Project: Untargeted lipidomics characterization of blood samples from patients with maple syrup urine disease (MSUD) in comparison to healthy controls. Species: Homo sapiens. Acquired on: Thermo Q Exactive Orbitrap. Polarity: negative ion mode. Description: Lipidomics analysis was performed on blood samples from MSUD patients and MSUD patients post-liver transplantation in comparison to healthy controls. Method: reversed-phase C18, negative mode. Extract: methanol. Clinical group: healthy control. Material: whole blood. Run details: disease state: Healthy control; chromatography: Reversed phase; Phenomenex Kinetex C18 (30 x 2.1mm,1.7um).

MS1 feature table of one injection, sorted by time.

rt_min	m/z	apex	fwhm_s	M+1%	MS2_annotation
3.23	473.3848	7.7e5	16	38
3.23	715.5746	7.6e5	4	43
3.23	850.5970	5.6e5	5	-	C48H85NO9P-
3.23	720.6149	4.3e5	12	43
3.23	723.5887	3.0e5	9	-
3.25	818.5918	8.3e7	4	49
3.25	722.5131	1.8e7	4	47
3.25	826.5964	2.2e6	5	56
3.25	852.6119	1.2e6	8	-
3.25	892.6078	1.1e6	5	58
3.25	772.5284	9.0e5	4	54
3.25	1367.8411	5.2e5	4	64
3.25	900.5941	5.2e5	5	-
3.25	752.5244	4.8e5	6	-
3.25	728.5257	4.7e5	5	-	C40H76NO8P [M-H]-
3.27	698.5131	3.6e6	4	44	C39H74NO7P [M-H]-
3.27	690.5080	2.7e6	4	45	PE 32:0, C37H74NO8P [M-H]-
3.27	815.6287	2.4e6	4	47
3.27	1476.0990	1.5e6	4	102
3.27	841.6442	6.9e5	4	47
3.27	1393.8565	6.4e5	4	-
3.29	716.5236	5.5e7	4	44	PE 34:1, C39H76NO8P [M-H]-
3.29	844.6072	5.5e7	4	50
3.29	868.6072	1.4e7	4	56	PC 38:4, C46H84NO8P [M+CH3COO]-
3.29	748.5283	9.2e6	5	48
3.29	806.5916	9.4e5	3	56	PC 33:0, C41H82NO8P [M+CH3COO]-
3.29	803.6303	8.7e5	3	-
3.29	790.5381	7.4e5	5	63
3.29	1434.0533	5.9e5	6	103
3.29	381.3737	4.1e5	7	31
3.29	792.6304	3.6e5	5	-
3.30	742.5393	2.7e7	4	46
3.30	766.5391	1.6e7	4	47
3.30	596.5258	1.4e7	4	42
3.30	832.6072	2.6e6	4	50
3.30	572.4813	1.8e6	3	-
3.30	736.5287	1.4e6	4	-
3.30	776.5822	1.0e6	3	-
3.30	867.6595	8.4e5	4	-
3.30	582.5101	7.0e5	4	-
